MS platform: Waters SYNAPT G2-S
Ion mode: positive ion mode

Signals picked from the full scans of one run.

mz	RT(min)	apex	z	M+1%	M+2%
216.8607	7.74	1.6e2	-	-	-
115.9634	7.76	8.4e2	-	-	-
657.2670	7.76	4.9e2	-	-	-
447.8478	7.76	2.5e2	-	-	-
309.0575	7.76	2.1e2	-	-	-
721.2495	7.76	1.8e2	-	-	-
327.2261	7.76	1.6e2	-	-	-
218.9264	7.78	2.8e2	-	-	-
905.7401	7.78	2.5e2	-	-	-
163.1472	7.78	2.0e2	-	-	-
212.8903	7.78	1.7e2	-	-	-
945.7224	7.78	1.5e2	-	-	-
74.9367	7.78	1.5e2	-	-	-
171.0996	7.78	1.4e2	-	-	-
785.2698	7.81	7.9e2	-	-	-
325.2098	7.81	2.8e2	-	-	-
229.8909	7.81	2.2e2	-	-	-
233.0763	7.81	2.2e2	-	-	-
267.1544	7.81	2.2e2	-	-	-
141.9585	7.81	1.8e2	-	-	-
209.1879	7.84	1.3e3	-	-	-
769.2963	7.84	7.1e2	-	-	-
229.1393	7.84	4.6e2	-	-	-
922.7102	7.84	4.2e2	-	-	-
882.7495	7.84	4.2e2	-	-	-
194.1145	7.84	3.8e2	-	-	-
271.1517	7.84	1.8e2	-	-	-
898.7746	7.86	1.1e3	-	-	-
239.1597	7.89	8.8e2	-	-	-
345.6138	7.89	4.9e2	-	-	-
347.1128	7.89	4.7e2	-	-	-
588.1443	7.92	1.2e3	-	-	-
145.0481	7.92	1.2e3	-	-	-
739.2266	7.92	1.1e3	-	-	-
321.0445	7.92	1.1e3	-	-	-
135.1157	7.92	9.5e2	-	-	-
413.1741	7.92	9.2e2	-	-	-
303.0724	7.92	7.2e2	-	-	-
429.1385	7.92	6.8e2	-	-	-
149.1312	7.92	6.3e2	-	-	-
289.1249	7.92	6.2e2	-	-	-
323.0406	7.92	5.0e2	-	-	-
318.0463	7.92	4.8e2	-	-	-
285.0606	7.92	4.7e2	-	-	-
498.1249	7.92	3.9e2	-	-	-
389.1477	7.92	3.0e2	-	-	-
732.2247	7.96	1.1e3	-	-	-
308.1163	7.96	1.1e3	-	-	-
736.2273	7.96	9.7e2	-	-	-
236.0596	7.96	4.2e2	-	-	-
201.0408	7.96	3.6e2	-	-	-
197.0226	7.96	3.3e2	-	-	-
743.2351	7.99	2.3e2	-	-	-
926.8064	8.02	2.6e2	-	-	-
717.2676	8.05	1.2e3	-	-	-
453.1621	8.05	7.8e2	-	-	-
273.1670	8.05	4.1e2	-	-	-
703.2551	8.05	2.4e2	-	-	-
233.1873	8.10	1.3e3	-	-	-
526.2450	8.10	1.0e3	-	-	-
173.1312	8.10	5.6e2	-	-	-
161.1311	8.10	4.8e2	-	-	-
147.1146	8.10	4.8e2	-	-	-
109.0996	8.10	4.8e2	-	-	-
187.1462	8.10	4.3e2	-	-	-
123.1159	8.10	4.2e2	-	-	-
95.0850	8.10	3.7e2	-	-	-
191.1772	8.10	2.8e2	-	-	-
105.0687	8.10	2.7e2	-	-	-
93.0689	8.10	2.1e2	-	-	-
167.9157	8.10	2.0e2	-	-	-
599.4061	8.14	9.3e2	-	-	-
644.3011	8.14	8.6e2	-	-	-
285.0925	8.14	7.6e2	-	-	-
1022.7169	8.14	7.5e2	-	-	-
1019.5259	8.14	3.1e2	-	-	-
177.0653	8.14	1.8e2	-	-	-
218.1520	8.14	1.7e2	-	-	-
785.2689	8.14	1.7e2	-	-	-
878.7193	8.17	1.0e3	-	-	-
357.2343	8.17	6.8e2	-	-	-
190.9329	8.17	5.2e2	-	-	-
140.0665	8.17	4.1e2	-	-	-
229.1385	8.17	3.5e2	-	-	-
214.9163	8.17	3.1e2	-	-	-
896.7049	8.17	2.9e2	1	88	-
577.5086	8.17	2.2e2	-	-	-
102.9537	8.17	1.5e2	-	-	-
163.1111	8.20	8.1e2	-	-	-
507.2144	8.20	3.4e2	-	-	-
107.0850	8.20	3.2e2	-	-	-
105.0328	8.23	6.6e2	-	-	-
307.1849	8.23	4.0e2	-	-	-
158.9599	8.23	3.9e2	-	-	-
287.0800	8.23	3.6e2	-	-	-
118.0640	8.23	2.7e2	-	-	-
453.2073	8.23	2.0e2	-	-	-
74.9373	8.23	1.6e2	-	-	-
435.1946	8.26	1.2e3	-	-	-
715.3302	8.26	4.5e2	-	-	-
